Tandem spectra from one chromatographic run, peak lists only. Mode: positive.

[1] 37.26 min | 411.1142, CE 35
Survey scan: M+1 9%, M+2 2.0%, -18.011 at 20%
217.0152 (128), 235.1139 (496), 239.0275 (58), 249.1505 (214), 260.9667 (41), 281.1530 (65), 325.3012 (99), 336.9463 (97), 337.8619 (43), 347.0256 (78), 351.3026 (83), 364.8451 (80), 393.0759 (999), 401.9628 (125), 404.8889 (50)

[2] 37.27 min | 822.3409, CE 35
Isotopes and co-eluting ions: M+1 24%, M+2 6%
311.1955 (484), 398.1406 (551), 429.4583 (293), 444.4093 (325), 478.5601 (302), 659.9876 (999), 727.2903 (230), 745.2472 (326)

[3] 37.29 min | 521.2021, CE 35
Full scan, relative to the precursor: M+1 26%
161.0280 (327), 269.1276 (57), 273.1619 (213), 296.9825 (57), 306.0342 (82), 311.2869 (238), 313.0919 (45), 323.2864 (225), 339.2222 (57), 341.1013 (108), 359.2031 (529), 373.1411 (101), 389.1353 (57), 391.2631 (94), 399.7983 (138), 443.2332 (69), 461.4229 (76), 467.1090 (63), 477.2128 (63), 485.1489 (511), 495.9091 (82), 498.4463 (76), 503.1821 (999), 507.4255 (119)

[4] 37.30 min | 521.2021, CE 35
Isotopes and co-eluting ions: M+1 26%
152.8892 (105), 161.1158 (116), 162.9627 (120), 181.1319 (192), 205.1919 (73), 228.0999 (41), 251.1174 (48), 296.2401 (52), 297.1466 (41), 311.2023 (52), 312.2263 (157), 316.9758 (53), 324.2430 (137), 331.3010 (60), 340.4107 (52), 341.0974 (73), 342.6794 (999), 345.3977 (79), 358.9965 (103), 359.8917 (54), 390.3682 (81), 446.8867 (40), 457.2786 (100), 459.2779 (133), 468.2101 (44), 479.3315 (65), 503.5143 (122), 504.3782 (368), 508.7856 (44), 512.8284 (82)

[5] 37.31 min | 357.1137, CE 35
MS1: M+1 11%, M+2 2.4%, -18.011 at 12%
136.9128 (40), 195.0667 (40), 268.9266 (41), 311.1729 (49), 321.1427 (262), 327.1361 (46), 339.2326 (999)

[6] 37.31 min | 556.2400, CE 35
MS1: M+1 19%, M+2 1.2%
177.1898 (69), 187.1060 (50), 235.1650 (137), 236.0967 (212), 305.3554 (116), 306.3315 (172), 323.2855 (173), 341.0120 (522), 341.9199 (109), 359.0521 (179), 377.2057 (60), 380.2587 (68), 381.2234 (695), 394.1068 (41), 395.2808 (57), 425.1528 (47), 433.3459 (41), 503.2180 (66), 510.2862 (149), 511.5589 (42), 520.2041 (96), 520.9782 (999), 521.9721 (265), 539.1800 (194), 543.1848 (44)

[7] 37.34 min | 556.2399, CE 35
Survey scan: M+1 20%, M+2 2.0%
235.1994 (890), 236.2007 (163), 305.2346 (799), 306.2777 (135), 311.1406 (169), 323.0705 (228), 341.1194 (723), 359.1458 (188), 365.3286 (76), 379.1989 (157), 425.4389 (40), 509.3570 (480), 510.4197 (116), 520.1682 (164), 521.0043 (999), 537.5021 (70), 538.2885 (62)

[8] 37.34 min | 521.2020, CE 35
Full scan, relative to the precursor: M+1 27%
152.9197 (179), 161.0223 (236), 161.8808 (63), 162.9103 (84), 179.0315 (137), 222.8755 (85), 273.1634 (100), 274.1239 (205), 311.3690 (74), 312.1725 (252), 316.1187 (174), 316.9639 (105), 324.3480 (247), 329.2878 (101), 341.6561 (300), 342.3901 (200), 342.9941 (999), 345.2535 (74), 360.1145 (314), 366.3849 (74), 381.3798 (147), 397.7867 (95), 406.9799 (59), 417.7587 (189), 431.4238 (79), 462.2229 (84), 468.5647 (84), 472.4984 (242), 473.9339 (63), 484.2579 (63), 485.7418 (122), 486.4222 (68), 492.4214 (58), 503.2483 (58), 504.2015 (482), 513.1302 (190)

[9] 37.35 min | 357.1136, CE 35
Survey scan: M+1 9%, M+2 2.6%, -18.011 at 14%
251.2409 (69), 269.2225 (64), 321.1559 (196), 339.2299 (999), 341.4162 (68), 347.6574 (104), 350.7274 (55)

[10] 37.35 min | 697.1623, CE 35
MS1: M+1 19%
287.0665 (999), 329.1834 (68), 449.0461 (595), 517.1552 (72), 535.1574 (210)

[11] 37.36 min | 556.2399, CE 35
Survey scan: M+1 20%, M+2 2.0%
179.0221 (55), 235.0937 (262), 236.1682 (266), 291.2318 (54), 305.2762 (238), 306.1817 (280), 311.2961 (186), 312.2570 (45), 323.2335 (228), 331.2134 (77), 332.2537 (52), 341.0621 (625), 342.1534 (153), 358.7988 (223), 359.9614 (48), 381.1224 (773), 427.2033 (42), 434.8696 (66), 474.5156 (40), 491.0754 (70), 502.8956 (80), 513.8145 (59), 519.7563 (103), 520.9547 (999), 521.9623 (528), 538.2984 (66), 539.1214 (183), 548.1208 (45)

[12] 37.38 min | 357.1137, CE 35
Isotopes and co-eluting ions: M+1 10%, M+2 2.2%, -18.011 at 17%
268.9196 (67), 321.1844 (117), 339.1109 (999)

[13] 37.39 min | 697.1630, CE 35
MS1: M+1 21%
287.0892 (999), 329.2389 (72), 449.1111 (579), 517.1791 (78), 535.1912 (252)

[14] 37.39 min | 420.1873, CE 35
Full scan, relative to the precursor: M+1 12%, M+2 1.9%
150.0057 (42), 223.0824 (424), 258.7846 (552), 270.9286 (199), 294.9030 (999), 402.6927 (348)

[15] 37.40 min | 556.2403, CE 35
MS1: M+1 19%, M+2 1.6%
235.1405 (190), 236.1678 (114), 305.1588 (230), 306.1892 (108), 311.1626 (81), 312.1835 (40), 323.0643 (123), 324.3199 (55), 341.0345 (480), 342.1068 (156), 358.9742 (161), 380.1859 (71), 381.1529 (273), 493.2100 (47), 503.1211 (45), 510.2010 (124), 511.3375 (50), 519.5823 (61), 520.9866 (999), 521.9822 (240), 539.1889 (145)

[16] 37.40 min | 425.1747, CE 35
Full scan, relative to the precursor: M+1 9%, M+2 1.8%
295.1174 (999), 345.1081 (55), 379.1656 (52), 407.2996 (331)

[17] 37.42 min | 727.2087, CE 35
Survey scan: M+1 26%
271.0734 (492), 433.1528 (999), 565.2495 (55), 595.1365 (817)

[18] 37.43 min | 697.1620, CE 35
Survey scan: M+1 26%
287.0754 (999), 329.1616 (87), 449.1046 (660), 517.1647 (85), 535.1248 (235)

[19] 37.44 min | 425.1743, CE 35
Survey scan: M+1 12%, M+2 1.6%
295.1870 (999), 407.2397 (376)

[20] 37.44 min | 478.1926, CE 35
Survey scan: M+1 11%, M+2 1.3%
162.9464 (231), 303.0085 (47), 320.8503 (999), 338.9750 (655), 435.0113 (43), 459.3477 (41), 460.3773 (77)

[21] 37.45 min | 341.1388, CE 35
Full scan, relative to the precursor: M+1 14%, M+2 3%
136.9886 (179), 160.9520 (70), 175.0520 (61), 187.0961 (54), 217.1080 (75), 271.0831 (107), 291.2551 (203), 309.1826 (62), 311.3065 (155), 323.1098 (999)

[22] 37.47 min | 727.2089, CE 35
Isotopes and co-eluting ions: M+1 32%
271.0649 (474), 433.1444 (999), 565.2648 (49), 595.1529 (771)

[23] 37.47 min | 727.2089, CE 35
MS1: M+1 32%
271.0564 (485), 272.1963 (49), 433.1417 (999), 434.2043 (110), 565.2759 (59), 595.1477 (912), 596.2291 (123)

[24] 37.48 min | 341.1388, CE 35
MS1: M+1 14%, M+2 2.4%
137.0014 (224), 161.0578 (60), 175.0213 (70), 187.0775 (62), 217.0298 (72), 271.1589 (112), 291.1954 (230), 309.2359 (71), 311.2144 (244), 313.3113 (42), 323.1543 (999)

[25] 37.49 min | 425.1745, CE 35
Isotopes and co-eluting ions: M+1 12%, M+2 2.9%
295.1864 (999), 378.9463 (41), 407.2532 (429)

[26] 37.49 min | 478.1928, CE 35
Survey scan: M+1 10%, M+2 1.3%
144.9852 (50), 162.9425 (194), 284.9088 (110), 302.7495 (51), 320.8079 (999), 330.4094 (47), 338.8337 (652), 461.0018 (50)

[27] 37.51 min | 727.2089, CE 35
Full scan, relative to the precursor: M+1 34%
271.1157 (483), 433.1393 (999), 565.2545 (60), 595.1270 (809)

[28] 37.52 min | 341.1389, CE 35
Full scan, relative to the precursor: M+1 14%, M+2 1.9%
136.9869 (219), 161.0416 (83), 175.0789 (72), 186.9923 (65), 217.0740 (83), 271.1913 (106), 291.1188 (216), 309.2184 (68), 311.2152 (248), 323.0878 (999)

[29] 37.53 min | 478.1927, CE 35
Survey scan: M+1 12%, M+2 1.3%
144.8685 (107), 162.8967 (221), 231.0432 (54), 284.9048 (83), 320.2343 (137), 320.8702 (999), 338.9229 (862), 460.1217 (43), 460.8394 (65)

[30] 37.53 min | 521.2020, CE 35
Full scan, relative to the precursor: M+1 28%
161.0617 (76), 172.2091 (40), 197.1462 (85), 265.2552 (94), 273.3032 (49), 275.1476 (40), 278.7927 (49), 297.2649 (135), 313.2144 (54), 323.1755 (174), 332.8612 (45), 342.9426 (559), 345.2631 (85), 346.9770 (49), 358.8806 (94), 360.9399 (102), 372.2388 (104), 393.2872 (98), 403.3381 (45), 435.3662 (102), 441.4494 (78), 448.7690 (49), 457.3823 (54), 463.0426 (58), 469.1840 (107), 469.9620 (134), 470.9907 (108), 475.2990 (245), 478.5297 (125), 479.3444 (40), 487.0161 (160), 498.8538 (45), 505.2542 (999), 511.5712 (50), 512.2480 (107)

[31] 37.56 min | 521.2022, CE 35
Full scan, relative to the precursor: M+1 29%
165.0900 (49), 211.1933 (71), 221.0437 (41), 275.1155 (90), 288.1991 (49), 296.9728 (84), 305.3260 (83), 313.2628 (60), 323.1309 (138), 325.9883 (41), 326.8412 (71), 337.2505 (82), 357.1201 (60), 359.9227 (41), 361.3890 (93), 369.2937 (41), 383.1488 (49), 433.2270 (45), 434.3127 (101), 435.3747 (52), 442.1502 (57), 446.8819 (61), 457.7379 (60), 461.8094 (82), 469.1909 (163), 470.1963 (41), 473.2988 (82), 475.5071 (78), 477.0744 (45), 487.2727 (186), 493.0805 (105), 498.8178 (52), 505.2022 (999), 506.1605 (45), 513.8347 (153)

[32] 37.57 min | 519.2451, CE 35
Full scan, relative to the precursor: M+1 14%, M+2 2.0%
179.1771 (291), 270.1611 (291), 307.1677 (805), 356.0854 (292), 357.2997 (774), 365.3795 (547), 389.1937 (934), 440.2243 (357), 446.4843 (388), 447.2828 (451), 448.4075 (999), 462.3431 (292), 473.2900 (645), 474.5108 (292), 501.2745 (485)

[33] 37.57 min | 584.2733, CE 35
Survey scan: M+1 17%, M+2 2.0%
186.8450 (44), 309.3765 (92), 311.1711 (922), 323.1619 (659), 325.2747 (63), 331.1382 (53), 341.1465 (999), 358.9151 (329), 405.1395 (417), 421.4548 (73), 445.2856 (68), 446.3522 (53), 467.1256 (80), 494.0996 (49), 520.9824 (357), 547.4263 (68), 565.4193 (239), 566.4262 (150), 567.3657 (68), 572.9629 (58), 574.5591 (47)

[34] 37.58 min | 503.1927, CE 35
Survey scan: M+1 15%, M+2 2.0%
172.8160 (70), 175.0457 (64), 186.9610 (109), 279.1885 (146), 291.3021 (277), 296.2319 (61), 297.3258 (45), 316.3736 (55), 323.1591 (532), 335.1216 (79), 341.1861 (967), 351.2226 (139), 381.1544 (104), 409.2140 (94), 414.3022 (65), 427.0487 (54), 437.1582 (46), 438.3700 (84), 455.1954 (70), 461.2362 (70), 467.5240 (95), 473.0574 (145), 478.1265 (60), 484.7245 (106), 485.3743 (999), 494.2425 (154)

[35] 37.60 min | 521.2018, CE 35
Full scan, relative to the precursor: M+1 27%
161.1444 (63), 162.9493 (41), 288.9749 (54), 305.2233 (51), 315.1977 (99), 324.8889 (45), 340.9417 (68), 347.1812 (41), 359.1099 (64), 374.2675 (42), 391.4428 (86), 401.2665 (59), 435.2679 (77), 442.2025 (68), 442.9203 (41), 449.1840 (99), 457.4025 (59), 461.0404 (145), 472.8013 (41), 475.1685 (117), 479.7244 (99), 487.4660 (158), 492.3486 (46), 493.0090 (54), 503.3249 (68), 504.5859 (128), 505.2336 (999), 513.6728 (99)

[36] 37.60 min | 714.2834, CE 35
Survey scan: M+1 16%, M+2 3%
211.0622 (999), 289.0020 (49), 319.3250 (76), 324.8898 (394), 371.1059 (50), 383.4443 (54), 446.4495 (45), 481.2828 (67), 519.3282 (71), 551.5565 (124), 555.3377 (68), 589.6916 (53), 618.2542 (80), 621.3387 (45), 640.3612 (58), 656.4252 (45), 672.7173 (84), 695.2749 (166), 695.9624 (49)

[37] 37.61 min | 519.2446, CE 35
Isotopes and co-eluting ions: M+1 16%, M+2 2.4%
218.8487 (281), 248.9838 (201), 305.0842 (201), 317.2527 (181), 327.2181 (122), 331.1351 (200), 343.3878 (181), 347.1998 (201), 353.2341 (288), 363.3175 (446), 431.3529 (621), 451.2827 (261), 457.2686 (181), 469.2556 (221), 473.4783 (204), 475.8696 (221), 483.4263 (301), 485.3972 (221), 501.4247 (999), 507.8033 (801)

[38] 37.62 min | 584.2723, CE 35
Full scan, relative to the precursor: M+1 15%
175.0269 (45), 187.1757 (95), 251.1834 (48), 279.3356 (45), 291.3350 (196), 311.1347 (833), 323.1301 (679), 331.2386 (42), 341.1520 (999), 358.2446 (100), 358.9458 (363), 374.0230 (45), 405.1280 (803), 421.3484 (211), 437.1181 (107), 445.3108 (83), 467.1055 (45), 481.0048 (61), 491.3583 (51), 503.1129 (134), 504.4061 (57), 508.2590 (48), 510.2767 (42), 519.1068 (57), 521.0707 (526), 534.4841 (63), 545.3547 (78), 561.2493 (103), 562.7283 (66), 565.5453 (185), 566.6783 (128), 574.7328 (140)

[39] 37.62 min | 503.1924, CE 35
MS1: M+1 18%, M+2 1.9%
209.1844 (65), 311.1980 (491), 323.2008 (447), 333.1645 (42), 335.3691 (45), 341.2119 (906), 343.1748 (66), 351.3422 (157), 355.3990 (71), 371.3462 (57), 373.2225 (57), 438.8826 (45), 441.4763 (122), 459.3670 (77), 467.1972 (93), 473.3232 (172), 485.3045 (999), 489.2382 (49)

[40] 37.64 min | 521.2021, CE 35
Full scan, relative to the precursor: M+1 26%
161.0545 (304), 163.1960 (90), 181.0760 (49), 273.0734 (255), 288.3432 (61), 311.1385 (114), 313.0867 (41), 315.3135 (45), 323.3683 (77), 327.3336 (62), 329.3016 (97), 339.3421 (65), 341.2830 (263), 342.4031 (77), 359.1082 (243), 365.2307 (69), 382.9164 (81), 383.6977 (41), 391.4459 (50), 417.2651 (53), 431.3969 (62), 436.3818 (49), 477.7885 (65), 485.3250 (162), 503.2723 (999)

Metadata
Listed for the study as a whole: Petroselinum crispum, blank sample
Instrument: LTQ-FT (Thermo Fisher Scientific)
Run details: organism: Petroselinum crispum; cultivar: Paramount; treatment: cultivation shelf grown, 15N labeled
Study: LC-MS analysis of parsley
Repository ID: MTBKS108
